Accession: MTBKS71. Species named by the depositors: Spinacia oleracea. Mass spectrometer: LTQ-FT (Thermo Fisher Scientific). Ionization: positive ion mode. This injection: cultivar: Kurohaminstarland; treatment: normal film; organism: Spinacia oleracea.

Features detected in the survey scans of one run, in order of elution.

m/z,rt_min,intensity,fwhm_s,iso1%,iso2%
709.624,14.74,1.5e4,16,-,-
394.906,14.74,1.2e4,13,-,-
798.827,14.74,1.1e4,18,-,-
372.187,14.74,1.1e4,9,-,-
425.283,14.74,1.1e4,7,-,-
460.721,14.74,1.0e4,9,-,-
394.201,14.74,9.8e3,7,-,-
541.282,14.74,7.6e3,46,-,-
402.197,14.77,2.7e4,9,-,-
798.578,14.77,2.3e4,14,-,-
710.070,14.77,2.0e4,14,-,-
385.171,14.77,1.8e4,7,-,-
423.127,14.77,9.3e3,9,-,-
239.139,14.80,1.5e4,9,-,-
394.891,14.80,1.2e4,22,-,-
921.388,14.80,1.1e4,35,-,-
368.566,14.80,8.4e3,25,-,-
1298.805,14.80,7.9e3,9,105,-
912.517,14.83,2.7e4,16,-,-
912.232,14.83,2.6e4,16,-,-
709.848,14.83,2.6e4,14,-,-
441.181,14.83,2.6e4,5,-,-
798.327,14.83,2.1e4,16,-,-
912.088,14.83,2.1e4,7,-,-
691.034,14.83,1.6e4,9,-,-
912.803,14.83,1.6e4,12,-,-
552.832,14.83,1.4e4,7,-,-
789.750,14.83,1.3e4,16,-,-
502.576,14.83,1.0e4,9,-,-
425.258,14.83,9.1e3,18,-,-
912.373,14.86,2.8e4,16,-,-
709.959,14.86,2.3e4,16,-,-
912.661,14.86,2.3e4,9,-,-
798.202,14.86,2.1e4,12,87,-
798.452,14.86,2.0e4,18,-,-
709.737,14.86,1.6e4,16,-,-
460.702,14.86,1.2e4,14,-,-
912.944,14.86,9.5e3,11,-,-
394.883,14.86,8.6e3,7,-,-
710.181,14.86,8.1e3,11,-,-
589.238,14.92,1.8e4,7,-,-
350.117,14.92,1.7e4,9,-,-
798.830,14.92,1.1e4,14,-,-
638.962,14.92,7.9e3,18,-,-
266.233,14.92,7.8e3,31,-,-
566.155,14.95,1.5e4,14,26,-
550.250,14.95,8.6e3,14,-,-
664.203,14.98,1.9e4,7,-,-
627.258,15.01,8.9e3,16,-,-
253.448,15.04,2.5e4,7,-,-
717.303,15.07,2.3e4,7,-,-
166.086,15.07,1.9e4,9,-,-
677.294,15.07,9.0e3,9,-,-
691.068,15.09,2.6e4,10,-,-
614.285,15.09,2.5e4,12,-,-
552.857,15.09,2.0e4,12,-,-
1105.688,15.09,1.5e4,10,-,-
502.598,15.09,1.5e4,12,-,-
394.899,15.09,1.4e4,17,-,-
425.276,15.09,1.3e4,15,-,-
460.715,15.09,1.3e4,12,-,-
368.575,15.09,9.9e3,12,-,-
614.298,15.09,7.7e3,15,-,-
552.839,15.12,2.6e4,15,-,-
789.763,15.12,2.5e4,15,-,-
394.887,15.12,2.0e4,15,-,-
1105.651,15.12,1.9e4,13,-,-
502.581,15.12,1.9e4,15,-,-
368.562,15.12,1.1e4,13,-,-
345.527,15.12,8.5e3,13,-,-
691.057,15.15,3.1e4,28,-,-
614.276,15.15,3.0e4,10,-,-
789.784,15.15,2.7e4,8,-,-
552.849,15.15,2.4e4,19,-,-
1266.776,15.15,1.9e4,10,-,-
394.895,15.15,1.8e4,7,-,-
921.409,15.15,1.8e4,10,-,-
425.270,15.15,1.8e4,8,-,-
502.590,15.15,1.7e4,15,-,-
460.710,15.15,1.6e4,8,-,-
368.569,15.15,1.1e4,10,-,-
414.285,15.15,1.1e4,10,-,-
394.903,15.15,8.5e3,12,-,-
614.265,15.18,3.1e4,15,-,-
664.203,15.20,1.7e4,12,-,-
498.877,15.20,1.3e4,5,-,-
539.610,15.20,7.7e3,17,-,-
813.813,15.23,9.3e3,7,103,-
433.128,15.23,8.2e3,42,-,-
469.354,15.23,7.9e3,93,-,-
425.270,15.26,9.8e3,9,-,-
731.299,15.26,7.8e3,18,-,-
798.452,15.26,7.6e3,15,-,-
539.600,15.26,7.5e3,122,-,-
614.243,15.29,1.4e4,24,-,-
552.822,15.29,1.2e4,24,-,-
394.875,15.29,1.0e4,9,-,-
502.567,15.29,9.2e3,16,-,-
425.252,15.29,8.8e3,16,-,-
460.688,15.29,8.5e3,19,-,-
